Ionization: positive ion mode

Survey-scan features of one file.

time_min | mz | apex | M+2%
0.12 | 223.065 | 3.0e1 | -
0.17 | 138.977 | 3.1e1 | -
0.19 | 297.080 | 3.0e1 | -
0.24 | 182.962 | 2.7e1 | -
0.37 | 186.967 | 1.1e2 | -
0.54 | 125.968 | 2.8e1 | -
0.58 | 185.985 | 2.8e1 | -
0.61 | 117.959 | 3.2e1 | -
0.63 | 114.963 | 3.5e1 | -
0.65 | 154.966 | 4.4e1 | -
0.65 | 297.080 | 4.1e1 | -
0.68 | 297.084 | 3.0e1 | -
0.68 | 281.048 | 2.9e1 | -
0.71 | 146.164 | 1.9e2 | -
0.73 | 214.914 | 4.4e2 | -
0.73 | 125.985 | 3.5e2 | -
0.73 | 182.961 | 2.6e2 | -
0.73 | 112.006 | 2.1e2 | -
0.73 | 111.009 | 2.1e2 | -
0.73 | 223.988 | 1.9e2 | -
0.73 | 344.871 | 1.4e2 | -
0.73 | 199.939 | 1.2e2 | -
0.73 | 128.019 | 1.1e2 | -
0.73 | 183.963 | 9.3e1 | -
0.73 | 151.035 | 8.5e1 | -
0.73 | 170.067 | 4.3e1 | -
0.75 | 131.128 | 3.9e2 | -
0.75 | 114.102 | 2.6e2 | -
0.80 | 122.923 | 8.7e2 | -
0.80 | 546.725 | 2.7e2 | -
0.83 | 175.115 | 1.7e3 | -
0.83 | 213.073 | 7.4e2 | -
0.85 | 104.104 | 5.9e2 | -
0.85 | 133.060 | 1.6e2 | -
0.87 | 102.054 | 7.8e1 | -
0.87 | 120.064 | 7.0e1 | -
0.88 | 130.048 | 5.0e2 | -
0.88 | 147.075 | 4.6e2 | -
0.88 | 159.076 | 1.4e2 | -
0.88 | 297.079 | 3.6e1 | -
0.92 | 455.112 | 8.2e1 | -
0.94 | 234.017 | 7.3e2 | -
0.95 | 116.069 | 3.4e2 | -
0.95 | 342.129 | 1.7e2 | -
0.97 | 381.075 | 7.1e2 | -
0.97 | 358.096 | 6.8e2 | -
0.97 | 836.087 | 3.8e2 | -
0.97 | 396.049 | 3.1e2 | -
0.97 | 476.007 | 2.3e2 | -
0.97 | 612.156 | 8.5e1 | -
0.97 | 127.038 | 6.8e1 | -
0.97 | 189.038 | 2.9e1 | -
0.99 | 493.973 | 1.6e2 | -
0.99 | 145.051 | 3.9e1 | -
1.00 | 495.968 | 7.2e1 | -
1.00 | 230.989 | 3.9e1 | -
1.04 | 118.085 | 7.0e1 | -
1.04 | 236.953 | 3.5e1 | -
1.05 | 195.931 | 4.6e1 | -
1.09 | 201.970 | 2.7e1 | -
1.12 | 271.968 | 5.5e1 | -
1.12 | 142.965 | 3.2e1 | -
1.12 | 126.970 | 2.8e1 | -
1.14 | 141.959 | 7.1e1 | -
1.14 | 128.951 | 3.7e1 | -
1.14 | 195.934 | 3.1e1 | -
1.14 | 233.966 | 3.0e1 | -
1.16 | 172.979 | 3.2e1 | -
1.19 | 495.969 | 5.4e1 | -
1.21 | 178.035 | 2.8e1 | -
1.21 | 146.065 | 2.8e1 | -
1.24 | 115.964 | 4.7e1 | -
1.24 | 273.972 | 3.7e1 | -
1.24 | 177.038 | 3.5e1 | -
1.28 | 154.967 | 3.1e1 | -
1.29 | 281.050 | 3.3e1 | -
1.31 | 212.057 | 9.9e1 | -
1.31 | 118.085 | 7.4e1 | -
1.33 | 479.954 | 2.9e2 | -
1.33 | 718.016 | 3.6e1 | -
1.34 | 186.979 | 5.9e1 | -
1.34 | 297.082 | 3.6e1 | -
1.36 | 297.076 | 4.7e1 | -
1.39 | 158.961 | 5.8e1 | -
1.39 | 114.958 | 2.9e1 | -
1.45 | 150.057 | 3.8e1 | -
1.46 | 308.085 | 1.4e3 | -
1.46 | 157.974 | 1.8e2 | -
1.46 | 199.000 | 4.6e1 | -
1.46 | 155.974 | 4.0e1 | -
1.46 | 233.054 | 2.9e1 | -
1.48 | 309.090 | 5.4e2 | -
1.48 | 310.085 | 2.6e2 | -
1.48 | 179.048 | 1.7e2 | -
1.48 | 482.100 | 1.1e2 | -
1.48 | 200.975 | 4.3e1 | -
1.48 | 172.976 | 4.2e1 | -
1.48 | 162.020 | 3.3e1 | -
1.50 | 159.965 | 7.1e1 | -
1.51 | 745.138 | 1.2e2 | -
1.51 | 360.097 | 5.3e1 | -
1.53 | 493.970 | 6.4e2 | -
1.53 | 196.044 | 6.2e2 | 14
1.53 | 358.096 | 6.1e2 | -
1.53 | 411.007 | 1.9e2 | -
1.53 | 491.973 | 1.3e2 | -
1.53 | 497.964 | 9.0e1 | -
1.53 | 496.969 | 8.4e1 | -
1.53 | 251.964 | 7.9e1 | -
1.53 | 414.014 | 7.7e1 | -
1.53 | 438.049 | 5.4e1 | -
1.53 | 461.968 | 4.7e1 | -
1.53 | 476.006 | 4.4e1 | -
1.53 | 145.049 | 4.0e1 | -
1.53 | 253.961 | 3.8e1 | -
1.53 | 1056.902 | 3.7e1 | -
1.53 | 464.959 | 3.7e1 | -
1.53 | 396.052 | 3.5e1 | -
1.53 | 276.002 | 3.5e1 | -
1.53 | 325.077 | 3.3e1 | -
1.53 | 968.976 | 3.3e1 | -
1.53 | 732.036 | 2.9e1 | -
1.53 | 413.006 | 2.9e1 | -
1.55 | 178.035 | 1.0e2 | -
1.55 | 499.964 | 3.1e1 | -
1.60 | 142.991 | 4.4e1 | -
1.62 | 281.052 | 3.2e1 | -
1.63 | 130.049 | 9.7e1 | -
1.63 | 297.081 | 4.3e1 | -
1.63 | 154.969 | 3.3e1 | -
1.65 | 231.974 | 4.7e1 | -
1.67 | 228.966 | 7.4e1 | -
1.68 | 254.989 | 1.8e2 | -
1.68 | 213.963 | 1.7e2 | -
1.68 | 215.957 | 9.0e1 | -
1.70 | 211.963 | 3.7e1 | -
1.72 | 185.978 | 2.8e1 | -
1.75 | 141.959 | 9.5e1 | -
1.77 | 142.992 | 5.0e1 | -
1.77 | 114.960 | 3.7e1 | -
1.79 | 143.958 | 3.2e2 | -
1.79 | 145.954 | 1.5e2 | -
1.79 | 140.994 | 1.0e2 | -
1.79 | 147.953 | 2.8e1 | -
1.80 | 184.984 | 1.3e2 | -
1.80 | 101.965 | 8.7e1 | -
1.80 | 139.987 | 5.4e1 | -
1.84 | 332.129 | 1.2e2 | -
1.90 | 308.080 | 3.1e1 | -
1.90 | 182.962 | 2.8e1 | -
1.92 | 130.967 | 3.0e1 | -
1.94 | 142.988 | 4.1e1 | -
1.96 | 140.951 | 3.3e1 | -
1.97 | 132.101 | 1.3e2 | -
1.97 | 186.953 | 5.4e1 | -
2.01 | 507.989 | 1.1e2 | -
2.01 | 509.984 | 6.5e1 | -
2.02 | 192.050 | 4.2e1 | -
2.04 | 138.977 | 3.9e1 | -
2.06 | 132.101 | 1.5e2 | -
2.07 | 142.991 | 3.3e1 | -
2.09 | 114.960 | 3.1e1 | -
2.11 | 140.950 | 3.9e1 | -
2.19 | 113.964 | 3.7e1 | -
2.30 | 142.993 | 2.8e1 | -
2.36 | 142.990 | 3.1e1 | -
2.38 | 138.977 | 6.0e1 | -
2.38 | 114.960 | 2.8e1 | -
2.40 | 146.062 | 1.2e2 | -
2.41 | 226.069 | 2.2e2 | -
2.41 | 125.964 | 3.1e1 | -
2.45 | 140.992 | 7.5e1 | -
2.52 | 101.965 | 5.8e1 | -
2.53 | 297.083 | 2.6e1 | -
2.57 | 166.084 | 3.4e2 | -
2.57 | 120.080 | 1.7e2 | -
2.64 | 154.967 | 4.8e1 | -
2.67 | 186.953 | 5.2e1 | -
2.69 | 114.963 | 3.1e1 | -
2.79 | 101.506 | 4.1e1 | -
2.81 | 125.964 | 3.4e1 | -
2.94 | 186.964 | 6.9e1 | -
2.96 | 142.993 | 3.2e1 | -
3.06 | 128.952 | 2.9e1 | -
3.13 | 477.976 | 1.0e3 | -
3.13 | 479.972 | 5.8e2 | 29
3.13 | 342.101 | 3.6e2 | -
3.13 | 180.049 | 3.0e2 | -
3.13 | 324.090 | 3.0e2 | -
3.13 | 162.040 | 2.0e2 | -
3.13 | 395.010 | 1.8e2 | -
3.13 | 316.947 | 4.9e1 | -
3.13 | 483.962 | 4.8e1 | -
3.13 | 449.972 | 3.9e1 | -
3.15 | 145.049 | 4.0e1 | -
3.16 | 493.975 | 3.5e1 | -
3.30 | 130.964 | 3.7e1 | -
3.32 | 186.964 | 7.3e1 | -
3.33 | 125.964 | 2.8e1 | -
3.40 | 414.155 | 4.7e2 | -
